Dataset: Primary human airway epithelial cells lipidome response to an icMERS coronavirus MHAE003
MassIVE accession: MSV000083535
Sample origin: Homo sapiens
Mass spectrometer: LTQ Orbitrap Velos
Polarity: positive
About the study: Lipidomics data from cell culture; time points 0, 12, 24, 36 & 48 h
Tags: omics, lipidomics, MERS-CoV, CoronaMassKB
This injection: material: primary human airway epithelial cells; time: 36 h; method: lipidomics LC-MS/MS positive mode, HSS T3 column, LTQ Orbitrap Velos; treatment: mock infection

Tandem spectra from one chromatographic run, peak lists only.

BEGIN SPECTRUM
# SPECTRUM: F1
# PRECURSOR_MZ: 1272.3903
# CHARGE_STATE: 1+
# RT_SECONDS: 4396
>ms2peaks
(665.734,100), (609.672,95), (666.738,55), (608.668,51), (610.676,44), (664.731,42), (352.393,38), (353.396,32),
(637.703,20), (296.330,11), (647.725,8), (297.334,8), (591.661,7), (636.700,6), (638.706,6), (648.732,6),
(354.400,6), (590.663,4)
END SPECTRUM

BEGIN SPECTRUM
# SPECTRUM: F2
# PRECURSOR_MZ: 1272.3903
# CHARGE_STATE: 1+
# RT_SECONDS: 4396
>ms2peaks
(665.896,100), (609.810,79), (666.859,54), (664.876,47), (608.820,45), (610.808,38), (637.841,17), (636.848,9),
(638.862,9), (667.554,2)
END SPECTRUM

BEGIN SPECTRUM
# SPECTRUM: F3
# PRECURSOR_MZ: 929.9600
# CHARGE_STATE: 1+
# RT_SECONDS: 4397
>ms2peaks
(913.009,100), (912.145,83), (630.644,70), (873.998,30), (606.640,28), (629.634,24), (604.614,21), (605.697,20),
(911.193,17), (895.076,15), (603.694,14), (873.015,14), (632.706,14), (628.635,12), (894.096,10), (578.608,8),
(577.617,7), (602.696,6)
END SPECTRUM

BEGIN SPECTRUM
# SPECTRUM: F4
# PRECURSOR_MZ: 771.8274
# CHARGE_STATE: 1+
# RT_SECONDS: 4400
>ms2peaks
(753.928,100), (673.771,15), (603.721,15), (631.842,13), (547.671,13), (645.832,13), (477.572,12), (687.839,12),
(561.766,12), (617.854,12), (589.729,11), (715.897,11), (701.879,11), (533.583,11), (575.698,10), (505.602,9),
(463.543,9), (659.920,9)
END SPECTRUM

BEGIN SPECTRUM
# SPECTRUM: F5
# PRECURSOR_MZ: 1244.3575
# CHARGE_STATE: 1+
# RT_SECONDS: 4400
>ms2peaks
(664.730,100), (580.637,87), (636.700,39), (608.668,39), (352.392,5), (324.362,2), (646.717,2)
END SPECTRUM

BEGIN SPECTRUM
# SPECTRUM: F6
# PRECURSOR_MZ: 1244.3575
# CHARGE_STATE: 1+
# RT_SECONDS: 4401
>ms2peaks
(664.857,100), (580.751,68), (636.840,36), (608.766,31)
END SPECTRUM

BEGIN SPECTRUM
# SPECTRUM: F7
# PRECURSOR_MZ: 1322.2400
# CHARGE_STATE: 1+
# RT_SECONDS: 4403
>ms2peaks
(737.782,100), (736.780,69), (1304.482,44), (734.805,20), (735.734,19), (1068.736,15), (680.740,14), (337.311,13),
(708.816,13), (955.230,13), (1249.404,12), (723.941,11), (535.851,10), (1261.920,9), (1076.242,9), (1232.561,8),
(693.184,8), (1061.792,8)
END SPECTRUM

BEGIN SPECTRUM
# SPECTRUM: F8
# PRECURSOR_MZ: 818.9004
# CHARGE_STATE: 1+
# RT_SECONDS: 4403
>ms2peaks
(818.903,100), (562.628,32), (800.894,15), (534.597,13), (563.631,11), (506.565,10), (590.659,9), (801.896,9),
(296.331,5), (535.599,4), (591.662,3), (566.622,3), (507.568,3), (548.612,3), (324.362,2), (268.299,2),
(538.591,1), (352.393,1)
END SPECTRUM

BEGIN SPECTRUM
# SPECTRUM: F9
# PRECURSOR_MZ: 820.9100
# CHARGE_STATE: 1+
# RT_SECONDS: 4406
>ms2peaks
(802.236,100), (563.867,30), (562.879,12), (591.900,10), (535.839,9), (803.258,9), (507.808,7), (534.842,5),
(506.818,5)
END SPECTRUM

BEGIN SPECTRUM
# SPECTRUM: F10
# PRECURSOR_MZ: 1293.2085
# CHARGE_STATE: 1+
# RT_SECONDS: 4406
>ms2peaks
(708.714,100), (680.710,50), (1275.369,27), (1233.599,12), (1041.962,11), (681.861,10), (1209.170,10), (706.849,9),
(1276.271,8), (1164.946,8), (707.811,8), (652.592,7), (725.624,6), (666.554,6), (1125.919,5), (734.951,5),
(1259.393,5), (716.878,5)
END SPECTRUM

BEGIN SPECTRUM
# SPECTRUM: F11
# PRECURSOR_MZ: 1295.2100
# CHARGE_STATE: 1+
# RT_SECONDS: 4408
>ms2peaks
(708.788,100), (734.760,86), (1277.448,45), (709.891,40), (1043.023,38), (710.899,36), (692.862,26), (736.756,25),
(1044.083,24), (682.977,20), (682.003,20), (694.956,18), (1083.065,18), (1055.173,17), (1236.331,17), (1041.989,16),
(711.668,13), (666.739,13)
END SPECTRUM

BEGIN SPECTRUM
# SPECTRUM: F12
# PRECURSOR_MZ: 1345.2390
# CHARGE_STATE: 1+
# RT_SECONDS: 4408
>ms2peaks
(1328.570,100), (1329.710,72), (734.693,58), (968.295,40), (712.628,36), (1248.873,33), (681.052,31), (558.674,30),
(1008.047,30), (735.951,23), (448.455,21), (1130.305,21), (683.062,19), (786.916,19), (768.037,17), (1160.236,17),
(762.036,17), (644.953,16)
END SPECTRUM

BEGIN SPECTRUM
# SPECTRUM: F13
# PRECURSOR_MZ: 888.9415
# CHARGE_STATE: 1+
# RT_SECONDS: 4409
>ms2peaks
(872.039,100), (871.087,76), (854.058,48), (604.755,42), (622.812,18), (323.368,16), (594.887,12), (870.212,12),
(650.921,12), (836.166,9), (566.720,9), (548.768,9), (267.333,7), (589.669,7), (606.849,6), (853.206,5),
(775.989,5), (605.758,5)
END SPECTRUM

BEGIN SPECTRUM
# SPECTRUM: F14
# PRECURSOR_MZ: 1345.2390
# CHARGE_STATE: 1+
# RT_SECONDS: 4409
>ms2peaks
(1327.569,100), (665.896,91), (740.840,85), (784.998,80), (680.950,79), (1326.686,70), (679.888,61), (1285.537,44),
(771.028,42), (1310.482,41), (1311.742,40), (1109.253,37), (820.198,35), (708.773,34), (742.779,28), (760.071,28),
(1081.171,27), (741.789,26)
END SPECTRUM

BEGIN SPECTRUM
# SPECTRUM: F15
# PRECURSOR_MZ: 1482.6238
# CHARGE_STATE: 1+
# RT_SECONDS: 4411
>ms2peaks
(819.906,100), (818.903,88), (664.731,13), (665.734,10), (801.897,2)
END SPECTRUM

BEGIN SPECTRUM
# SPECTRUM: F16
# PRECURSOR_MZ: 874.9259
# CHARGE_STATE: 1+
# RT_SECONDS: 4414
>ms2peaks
(840.046,100), (857.997,55), (575.606,44), (857.031,36), (603.675,28), (577.610,18), (601.699,12), (822.025,11),
(839.343,8), (519.709,6), (638.845,4), (801.163,3), (576.515,3), (551.713,2), (605.666,2), (573.613,2),
(840.947,2), (549.691,2)
END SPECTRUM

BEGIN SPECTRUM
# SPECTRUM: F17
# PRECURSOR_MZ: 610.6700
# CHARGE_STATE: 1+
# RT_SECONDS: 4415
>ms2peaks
(591.889,100), (592.872,15), (354.943,5)
END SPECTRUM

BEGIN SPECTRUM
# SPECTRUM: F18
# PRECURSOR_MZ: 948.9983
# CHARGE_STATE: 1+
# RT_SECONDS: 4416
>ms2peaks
(675.762,100), (647.705,86), (649.745,54), (551.625,37), (579.666,26), (932.021,21), (577.594,20), (661.846,18),
(565.672,15), (931.127,14), (677.804,11), (689.765,10), (703.833,9), (605.747,8), (930.417,7), (893.035,6),
(537.646,6), (591.774,6)
END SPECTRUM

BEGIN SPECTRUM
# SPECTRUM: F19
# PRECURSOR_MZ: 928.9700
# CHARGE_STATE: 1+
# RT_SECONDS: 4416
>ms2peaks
(912.064,100), (911.153,40), (629.639,28), (605.706,17), (603.622,17), (894.083,13), (872.986,11), (627.609,7),
(631.770,5), (910.103,5), (870.987,4), (913.007,4), (893.213,4), (655.774,4), (577.704,4), (601.814,3),
(604.894,2), (896.236,2)
END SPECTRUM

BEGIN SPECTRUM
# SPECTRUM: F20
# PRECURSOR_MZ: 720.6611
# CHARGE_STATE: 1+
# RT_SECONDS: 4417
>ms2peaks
(184.072,100), (369.349,11), (338.373,11), (356.384,10), (384.423,9), (300.325,9), (646.661,8), (108.143,8),
(282.312,7), (145.025,7), (480.265,7), (713.696,7), (695.928,7), (123.118,7), (151.960,7), (602.510,7),
(503.831,6), (537.934,6)
END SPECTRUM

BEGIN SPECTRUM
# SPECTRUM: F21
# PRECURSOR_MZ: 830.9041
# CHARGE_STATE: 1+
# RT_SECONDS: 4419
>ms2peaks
(812.982,100), (814.001,70), (795.991,30), (732.971,28), (773.024,16), (774.918,12), (789.041,9), (798.984,8),
(592.815,7), (747.025,7), (794.964,7), (773.933,5), (340.382,5), (770.872,5), (574.782,5), (562.725,5),
(690.943,5), (636.931,4)
END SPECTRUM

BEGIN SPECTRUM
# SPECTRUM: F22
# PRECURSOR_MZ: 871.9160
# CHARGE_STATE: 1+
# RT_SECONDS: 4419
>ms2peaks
(854.082,100), (814.043,17), (836.065,15), (855.019,13), (853.097,11), (840.174,8), (665.911,6), (812.094,6),
(830.115,6), (822.175,5), (816.047,4), (795.946,4), (798.049,3), (664.885,3), (745.993,3), (772.259,3),
(604.785,3), (769.962,3)
END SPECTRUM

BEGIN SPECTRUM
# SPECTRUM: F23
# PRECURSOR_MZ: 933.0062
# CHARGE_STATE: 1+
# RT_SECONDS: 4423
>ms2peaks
(633.681,100), (916.053,95), (631.690,79), (605.631,70), (915.151,53), (898.125,47), (659.685,46), (577.598,44),
(603.663,20), (632.688,17), (607.701,17), (661.723,16), (687.776,14), (549.575,13), (914.103,11), (604.732,9),
(880.156,8), (877.989,8)
END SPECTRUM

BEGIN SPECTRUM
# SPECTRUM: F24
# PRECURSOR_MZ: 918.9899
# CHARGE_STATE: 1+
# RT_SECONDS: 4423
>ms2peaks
(884.188,100), (902.108,91), (901.210,42), (619.721,17), (900.484,16), (866.014,14), (563.627,11), (594.747,8),
(591.761,8), (883.089,7), (645.730,6), (617.684,6), (650.959,5), (605.740,5), (593.685,5), (633.824,4),
(863.114,4), (631.809,4)
END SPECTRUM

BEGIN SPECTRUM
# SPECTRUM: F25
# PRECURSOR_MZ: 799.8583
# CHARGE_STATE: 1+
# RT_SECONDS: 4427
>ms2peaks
(781.947,100), (668.896,21), (715.974,13), (667.992,12), (645.841,11), (547.608,11), (575.863,11), (729.988,11),
(603.864,10), (701.795,10), (687.946,10), (559.733,10), (631.811,10), (519.624,9), (589.722,9), (659.865,9),
(617.831,9), (673.897,9)
END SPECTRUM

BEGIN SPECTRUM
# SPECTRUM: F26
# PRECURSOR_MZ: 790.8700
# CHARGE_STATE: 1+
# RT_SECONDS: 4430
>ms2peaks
(592.808,100), (773.991,79), (772.984,58), (605.650,20), (534.757,19), (535.743,10), (755.999,4)
END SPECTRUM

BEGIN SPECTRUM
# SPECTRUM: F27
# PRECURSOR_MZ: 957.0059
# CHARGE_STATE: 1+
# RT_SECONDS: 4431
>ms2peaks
(940.177,100), (941.127,62), (939.228,22), (658.800,12), (922.236,12), (898.141,9), (656.724,7), (902.188,6),
(900.240,6), (657.799,6), (606.790,5), (630.749,5), (632.762,5), (604.716,5), (901.192,4), (923.371,4),
(924.291,4), (926.139,4)
END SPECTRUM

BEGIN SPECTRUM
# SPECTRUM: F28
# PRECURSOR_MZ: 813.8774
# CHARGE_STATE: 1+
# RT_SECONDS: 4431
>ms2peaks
(795.994,100), (184.051,17), (755.930,15), (575.779,14), (603.768,13), (757.804,12), (715.948,11), (729.982,11),
(505.586,11), (645.898,10), (796.853,10), (659.868,9), (687.845,9), (533.672,9), (547.677,9), (673.889,9),
(631.770,8), (617.853,8)
END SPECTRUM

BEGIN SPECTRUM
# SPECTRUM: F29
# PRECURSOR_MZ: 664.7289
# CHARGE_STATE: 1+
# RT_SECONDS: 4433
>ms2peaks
(646.882,100), (647.886,46), (352.426,37), (353.377,6)
END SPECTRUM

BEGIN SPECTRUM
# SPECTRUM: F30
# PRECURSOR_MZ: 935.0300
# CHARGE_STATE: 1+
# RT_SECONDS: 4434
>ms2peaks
(917.151,100), (900.207,15), (661.815,12), (918.102,10), (879.965,10), (899.214,10), (916.291,7), (633.740,6),
(635.726,5), (551.619,5), (577.670,3), (605.739,3), (579.685,3), (689.731,2), (549.618,2), (607.740,2),
(886.216,2)
END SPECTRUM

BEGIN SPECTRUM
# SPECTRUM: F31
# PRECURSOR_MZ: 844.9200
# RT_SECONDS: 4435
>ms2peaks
(827.056,100), (828.069,56), (608.823,43), (588.731,19), (590.795,11), (576.755,10), (594.871,10), (747.099,10),
(810.064,9), (659.860,9), (532.782,8), (808.978,6), (538.655,5), (786.995,5), (591.796,4)
END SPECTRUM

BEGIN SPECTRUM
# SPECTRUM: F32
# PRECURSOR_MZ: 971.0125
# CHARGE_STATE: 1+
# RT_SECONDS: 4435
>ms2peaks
(954.155,100), (955.135,57), (953.194,28), (715.714,23), (916.051,18), (915.087,17), (689.732,15), (936.236,14),
(687.765,11), (937.191,9), (603.678,9), (914.251,8), (912.087,7), (577.604,6), (633.748,5), (925.201,4),
(620.720,4), (688.741,4)
END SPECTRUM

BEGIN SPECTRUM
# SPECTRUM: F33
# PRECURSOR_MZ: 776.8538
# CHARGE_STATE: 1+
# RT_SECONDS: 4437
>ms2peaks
(759.970,100), (759.072,38), (300.359,26), (272.309,10), (758.399,5), (731.019,4), (594.933,4)
END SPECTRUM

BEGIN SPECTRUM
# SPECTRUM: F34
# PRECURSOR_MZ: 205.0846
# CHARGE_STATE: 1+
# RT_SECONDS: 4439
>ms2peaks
(163.146,100), (149.022,84), (187.203,54), (121.074,12), (146.147,11), (123.079,10), (162.213,7), (161.158,7),
(117.097,6), (147.151,4), (105.030,3), (104.138,2), (93.028,2)
END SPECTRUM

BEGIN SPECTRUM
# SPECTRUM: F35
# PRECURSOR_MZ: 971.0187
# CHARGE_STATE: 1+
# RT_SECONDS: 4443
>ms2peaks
(954.097,100), (953.132,95), (952.177,28), (915.065,21), (936.129,20), (687.764,19), (913.996,17), (911.200,7),
(935.115,6), (713.838,6), (913.046,4), (925.165,4), (686.832,4), (910.245,3), (897.214,3), (934.146,3),
(645.624,3), (704.983,3)
END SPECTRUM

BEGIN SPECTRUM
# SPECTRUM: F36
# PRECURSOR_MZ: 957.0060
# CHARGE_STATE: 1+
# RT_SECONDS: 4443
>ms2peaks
(939.179,100), (940.092,49), (938.248,13), (657.813,9), (922.168,9), (921.153,9), (900.971,8), (655.809,7),
(629.701,6), (899.148,5), (631.757,5), (897.108,4), (902.000,4), (900.063,4), (915.211,3), (929.234,3),
(601.696,3), (926.665,3)
END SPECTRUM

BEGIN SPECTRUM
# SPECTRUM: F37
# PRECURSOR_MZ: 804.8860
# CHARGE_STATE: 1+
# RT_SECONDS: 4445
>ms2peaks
(300.375,100), (787.040,71), (788.008,10), (328.405,6)
END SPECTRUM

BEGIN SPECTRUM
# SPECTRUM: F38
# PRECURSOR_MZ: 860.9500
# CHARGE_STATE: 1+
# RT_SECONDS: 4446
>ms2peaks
(843.133,100), (844.057,86), (842.038,14), (650.869,11), (577.697,10), (576.791,8), (548.854,8), (826.116,7),
(566.795,6), (604.852,6), (590.770,6), (592.699,5), (370.445,5), (608.655,5), (300.363,5), (549.858,5),
(578.766,4), (825.079,4)
END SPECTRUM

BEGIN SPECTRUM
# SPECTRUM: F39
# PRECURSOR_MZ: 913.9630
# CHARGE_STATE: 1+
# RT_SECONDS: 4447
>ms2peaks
(896.136,100), (856.090,17), (878.054,15), (895.224,12), (897.083,11), (882.054,7), (871.969,6), (854.012,6),
(858.109,5), (855.079,4), (575.557,4), (864.096,3), (884.159,3), (603.736,3), (868.042,3), (857.036,2),
(838.155,2), (840.099,2)
END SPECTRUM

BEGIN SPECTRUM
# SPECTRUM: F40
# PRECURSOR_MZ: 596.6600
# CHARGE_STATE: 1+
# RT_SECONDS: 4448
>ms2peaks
(357.415,100), (358.440,71), (356.431,34), (577.780,4), (578.695,3)
END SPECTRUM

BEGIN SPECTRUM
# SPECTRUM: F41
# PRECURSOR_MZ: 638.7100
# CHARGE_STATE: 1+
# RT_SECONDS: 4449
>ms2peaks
(619.926,100), (620.913,23)
END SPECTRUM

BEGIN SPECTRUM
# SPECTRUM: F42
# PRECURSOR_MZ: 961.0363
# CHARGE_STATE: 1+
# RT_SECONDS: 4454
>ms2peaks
(944.091,100), (926.042,92), (661.760,43), (943.326,42), (687.757,30), (577.698,27), (605.748,16), (633.694,13),
(659.862,11), (908.138,10), (689.791,10), (942.217,8), (603.704,7), (549.684,7), (715.883,6), (945.009,4),
(575.597,4), (661.010,4)
END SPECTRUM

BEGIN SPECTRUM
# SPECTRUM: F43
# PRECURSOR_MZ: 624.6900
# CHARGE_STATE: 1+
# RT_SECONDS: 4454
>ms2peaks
(301.328,100), (339.380,51), (300.325,48), (302.332,32), (340.383,26), (338.377,17), (296.330,15), (297.334,13),
(536.606,9), (352.392,8), (282.316,8), (329.359,8), (283.315,7), (606.655,6), (356.384,6), (95.085,5),
(614.604,5), (452.521,4)
END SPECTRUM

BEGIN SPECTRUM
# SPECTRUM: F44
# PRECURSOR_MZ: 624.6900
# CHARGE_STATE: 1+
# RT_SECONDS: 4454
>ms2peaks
(301.364,100), (300.366,56), (606.752,5), (605.964,2)
END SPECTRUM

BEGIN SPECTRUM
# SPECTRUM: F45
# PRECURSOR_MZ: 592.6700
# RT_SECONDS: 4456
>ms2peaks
(592.673,100), (338.377,1)
END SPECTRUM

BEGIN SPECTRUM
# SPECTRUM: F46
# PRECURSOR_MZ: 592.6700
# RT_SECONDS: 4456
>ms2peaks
(338.394,100)
END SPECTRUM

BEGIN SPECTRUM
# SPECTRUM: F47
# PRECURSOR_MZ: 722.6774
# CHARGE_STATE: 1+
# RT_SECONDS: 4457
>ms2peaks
(632.704,100), (576.641,62), (338.377,28), (352.393,15), (604.671,10), (408.457,8), (184.072,7), (344.352,7),
(133.085,7), (474.862,6), (300.060,6), (121.064,6), (500.342,6), (614.852,5), (135.870,5), (684.987,5),
(243.890,4)
END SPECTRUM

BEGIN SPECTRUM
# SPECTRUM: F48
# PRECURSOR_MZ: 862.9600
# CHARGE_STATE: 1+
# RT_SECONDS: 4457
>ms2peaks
(862.964,100), (843.939,5), (844.942,5), (549.612,4), (171.112,3), (605.682,2), (760.821,2), (550.624,2),
(534.592,1), (590.662,1), (595.660,1), (282.316,1), (746.803,1), (732.775,1), (591.656,1), (774.828,1),
(577.656,1), (619.688,1)
END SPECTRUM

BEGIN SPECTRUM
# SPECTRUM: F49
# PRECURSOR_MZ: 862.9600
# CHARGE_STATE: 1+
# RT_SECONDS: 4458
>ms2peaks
(846.078,100), (845.143,96), (844.125,83), (605.926,11), (549.849,11), (534.699,10), (577.670,10), (607.032,10),
(563.751,9)
END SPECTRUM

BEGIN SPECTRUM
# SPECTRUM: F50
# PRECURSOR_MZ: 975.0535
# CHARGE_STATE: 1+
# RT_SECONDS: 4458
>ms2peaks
(958.133,100), (940.106,93), (957.209,41), (675.648,33), (922.168,19), (956.424,12), (920.013,11), (919.148,9),
(651.815,8), (649.536,8), (703.803,7), (677.753,6), (369.393,6), (899.561,6), (619.787,5), (701.821,5),
(915.199,5), (912.167,4)
END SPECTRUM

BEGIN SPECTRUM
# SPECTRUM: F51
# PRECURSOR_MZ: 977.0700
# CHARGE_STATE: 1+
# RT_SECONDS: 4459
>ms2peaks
(959.152,100), (941.192,11), (942.214,10), (677.777,9), (922.008,8), (703.789,8), (577.708,7), (960.133,6),
(675.779,4), (705.799,3)
END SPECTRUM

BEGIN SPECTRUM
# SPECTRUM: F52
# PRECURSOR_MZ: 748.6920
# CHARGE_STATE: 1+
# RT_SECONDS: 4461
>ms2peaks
(184.073,100), (185.075,13), (300.324,12), (296.332,11), (520.579,11), (730.825,10), (174.127,8), (439.056,8),
(272.292,7), (210.998,7), (255.872,7), (503.059,7), (673.541,7), (731.648,6), (201.049,6), (346.686,6)
END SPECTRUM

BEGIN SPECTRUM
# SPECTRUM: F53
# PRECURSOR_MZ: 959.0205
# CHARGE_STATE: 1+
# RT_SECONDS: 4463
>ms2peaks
(925.203,100), (943.148,30), (942.253,13), (907.202,10), (924.486,9), (941.282,6), (660.784,5), (886.319,3),
(604.782,3), (538.836,2), (900.179,2), (634.738,2), (926.246,2), (688.876,2)
END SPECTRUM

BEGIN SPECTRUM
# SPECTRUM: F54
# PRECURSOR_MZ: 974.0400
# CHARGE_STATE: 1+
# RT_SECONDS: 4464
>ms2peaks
(957.121,100), (956.142,70), (939.157,62), (955.167,32), (918.026,12), (938.165,11), (921.110,9), (648.757,8),
(913.985,8), (716.866,8), (717.890,7), (650.874,6), (674.815,6), (677.841,5), (704.837,5), (915.935,4),
(898.123,4), (845.041,4)
END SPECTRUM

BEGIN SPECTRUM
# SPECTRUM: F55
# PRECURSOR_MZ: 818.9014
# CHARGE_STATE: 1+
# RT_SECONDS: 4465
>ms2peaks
(802.037,100), (801.048,92), (562.751,17), (590.851,8), (534.784,7), (506.765,6), (773.100,5)
END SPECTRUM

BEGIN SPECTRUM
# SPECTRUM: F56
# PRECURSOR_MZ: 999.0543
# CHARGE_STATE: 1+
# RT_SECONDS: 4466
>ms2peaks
(982.047,100), (109.101,78), (747.486,76), (123.116,66), (97.101,55), (907.555,53), (614.443,48), (224.021,48),
(147.058,47), (91.952,47), (182.060,47), (689.578,46), (814.307,45), (331.329,45), (473.033,43), (594.979,42),
(757.628,41), (667.264,41)
END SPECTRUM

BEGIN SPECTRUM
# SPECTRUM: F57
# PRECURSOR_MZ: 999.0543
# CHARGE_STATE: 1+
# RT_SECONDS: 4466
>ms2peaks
(982.270,100), (983.223,19), (944.190,13), (981.612,13), (964.216,12), (940.324,9), (743.922,7), (953.293,6),
(956.050,6), (984.011,5), (924.309,5), (914.196,5), (968.073,4), (942.250,4), (747.777,4), (745.843,4),
(926.286,3), (687.937,3)
END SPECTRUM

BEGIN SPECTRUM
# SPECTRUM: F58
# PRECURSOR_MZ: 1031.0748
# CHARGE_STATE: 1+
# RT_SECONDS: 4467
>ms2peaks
(1013.224,100), (1014.272,50), (968.283,36), (995.358,28), (996.288,27), (775.045,21), (976.173,11), (1001.140,10),
(970.737,8), (731.990,7), (300.368,6), (591.633,6), (435.427,6), (985.146,6), (958.373,6), (606.901,5),
(919.203,5), (978.305,5)
END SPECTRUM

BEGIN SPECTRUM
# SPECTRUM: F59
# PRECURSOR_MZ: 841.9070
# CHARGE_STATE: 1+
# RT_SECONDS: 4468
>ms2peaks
(823.982,100), (589.600,12), (757.959,11), (771.955,10), (673.880,10), (824.953,10), (729.889,10), (519.687,9),
(561.640,9), (715.872,9), (631.805,9), (687.884,9), (659.746,8), (575.748,8), (785.963,8), (603.772,8),
(547.549,7), (645.809,7)
END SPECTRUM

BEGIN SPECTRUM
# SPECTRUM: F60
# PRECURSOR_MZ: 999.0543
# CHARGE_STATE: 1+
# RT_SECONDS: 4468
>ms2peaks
(981.137,100), (943.178,11), (963.253,8), (938.871,8), (982.134,5), (971.117,4), (923.263,4), (746.497,4),
(939.877,3), (955.208,3), (856.968,3), (925.193,3), (953.442,3), (964.087,3), (941.095,3), (747.444,3),
(787.121,2), (815.181,2)
END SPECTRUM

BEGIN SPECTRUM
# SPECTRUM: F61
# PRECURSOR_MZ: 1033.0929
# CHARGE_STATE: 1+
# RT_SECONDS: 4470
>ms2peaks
(184.073,100), (220.133,65), (204.101,59), (202.122,26), (976.859,24), (956.985,18), (153.972,17), (121.929,16),
(673.188,16), (255.903,16), (174.089,15), (319.773,14), (238.151,14), (919.396,14), (916.300,14), (486.868,13),
(120.971,13), (1021.275,13)
END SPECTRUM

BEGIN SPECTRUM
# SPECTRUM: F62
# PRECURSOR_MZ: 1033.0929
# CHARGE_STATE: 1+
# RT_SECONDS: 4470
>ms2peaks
(1015.202,100), (1016.204,60), (999.934,59), (977.072,30), (984.047,16), (976.062,12), (963.177,12), (970.350,11),
(998.327,11), (978.150,11), (935.295,9), (570.702,7), (883.994,7), (975.208,6), (949.235,6), (945.255,6),
(989.402,6), (997.370,5)
END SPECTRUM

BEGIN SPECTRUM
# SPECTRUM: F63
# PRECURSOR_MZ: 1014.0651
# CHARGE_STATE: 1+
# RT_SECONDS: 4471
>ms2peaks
(996.069,100), (957.918,63), (109.101,52), (743.892,40), (137.132,37), (613.357,35), (462.938,33), (359.893,33),
(424.446,32), (858.899,32), (716.925,30), (425.704,30), (390.133,29), (114.052,29), (238.182,29), (105.104,28),
(502.606,28), (266.706,27)
END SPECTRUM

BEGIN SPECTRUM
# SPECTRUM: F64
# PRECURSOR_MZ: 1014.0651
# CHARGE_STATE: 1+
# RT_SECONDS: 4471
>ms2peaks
(996.241,100), (958.051,35), (997.229,18), (978.244,11), (954.172,9), (956.136,7), (714.748,6), (979.270,5),
(940.040,4), (967.773,4), (602.677,4), (958.941,4), (980.289,4), (984.091,3), (673.802,3), (986.344,3),
(729.954,3), (969.185,3)
END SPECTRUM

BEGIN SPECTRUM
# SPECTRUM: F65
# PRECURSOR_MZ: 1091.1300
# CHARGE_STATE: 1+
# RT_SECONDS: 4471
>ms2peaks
(978.881,100), (1091.136,80), (1034.941,54), (977.883,12), (922.819,10), (131.070,8), (113.059,6), (629.520,6),
(109.100,5), (1073.081,4), (1031.717,3), (463.824,3), (928.705,3), (898.881,3), (325.171,3), (381.819,3),
(836.028,3), (142.988,3)
END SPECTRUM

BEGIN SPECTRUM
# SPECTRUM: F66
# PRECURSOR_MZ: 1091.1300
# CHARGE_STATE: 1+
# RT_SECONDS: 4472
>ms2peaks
(1035.134,100), (979.189,12), (1034.395,11), (1073.169,10), (1036.177,4), (1074.385,3), (978.130,2), (629.686,2),
(990.397,2)
END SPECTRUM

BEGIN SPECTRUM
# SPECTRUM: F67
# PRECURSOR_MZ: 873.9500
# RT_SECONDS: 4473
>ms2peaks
(857.186,100), (858.160,17), (562.773,15), (618.881,12), (590.854,11), (855.221,5), (856.198,5), (646.972,2),
(578.796,2)
END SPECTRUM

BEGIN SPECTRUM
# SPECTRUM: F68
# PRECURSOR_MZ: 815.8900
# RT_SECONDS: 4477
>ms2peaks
(797.948,100), (184.044,51), (788.130,21), (772.019,15), (798.888,14), (547.703,12), (757.851,11), (779.965,10),
(786.226,8), (787.153,6), (477.723,6), (563.702,6), (759.955,6), (546.776,5), (783.900,5), (491.652,5),
(309.243,5), (591.745,4)
END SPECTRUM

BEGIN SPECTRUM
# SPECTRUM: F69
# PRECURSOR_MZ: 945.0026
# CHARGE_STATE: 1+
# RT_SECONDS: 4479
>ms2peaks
(928.116,100), (927.129,57), (910.140,44), (926.174,15), (909.274,10), (832.082,10), (622.771,8), (604.788,8),
(660.881,8), (887.055,7), (566.752,7), (892.146,6), (899.136,6), (915.255,5), (831.029,5), (928.747,5),
(650.953,5), (889.111,4)
END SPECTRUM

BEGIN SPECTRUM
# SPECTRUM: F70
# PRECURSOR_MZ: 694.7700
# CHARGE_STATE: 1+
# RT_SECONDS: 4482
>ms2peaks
(675.982,100), (676.971,16)
END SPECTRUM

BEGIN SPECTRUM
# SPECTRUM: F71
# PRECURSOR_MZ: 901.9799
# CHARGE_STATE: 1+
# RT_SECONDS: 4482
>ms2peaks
(603.627,100), (886.010,48), (885.111,21), (884.166,9), (666.862,9), (605.733,8), (629.663,7), (601.642,6),
(577.613,5), (868.008,4), (665.959,4), (594.759,4), (604.653,4), (602.944,4), (575.742,3), (845.131,3),
(631.697,3), (579.670,3)
END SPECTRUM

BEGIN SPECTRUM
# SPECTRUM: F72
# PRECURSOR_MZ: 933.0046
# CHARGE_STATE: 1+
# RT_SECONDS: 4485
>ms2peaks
(917.137,100), (916.103,21), (201.070,21), (632.802,8), (634.766,7), (633.823,7), (899.190,7), (606.689,5),
(915.193,5), (660.797,5), (578.576,4), (219.168,3), (577.752,3), (688.822,3), (607.766,3), (918.163,3),
(202.125,3), (550.643,3)
END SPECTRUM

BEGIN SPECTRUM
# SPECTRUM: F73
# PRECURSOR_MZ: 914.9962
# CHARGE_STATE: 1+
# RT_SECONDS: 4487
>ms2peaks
(898.142,100), (899.182,78), (881.120,38), (897.114,22), (880.123,16), (858.115,12), (818.068,10), (856.110,8),
(860.149,8), (577.753,7), (857.168,7), (874.056,6), (592.816,6), (631.873,6), (575.795,6), (593.862,5),
(884.061,5), (578.835,5)
END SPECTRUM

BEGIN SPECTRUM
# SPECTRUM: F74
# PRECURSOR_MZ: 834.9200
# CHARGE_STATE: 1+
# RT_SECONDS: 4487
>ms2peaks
(834.927,100), (300.325,12), (301.328,11), (357.391,5), (272.294,5), (328.357,4), (329.359,4), (816.914,4),
(356.387,4), (273.297,3), (296.330,3), (302.332,2), (297.333,2), (268.299,1), (358.393,1), (815.912,1),
(353.396,1), (283.318,1)
END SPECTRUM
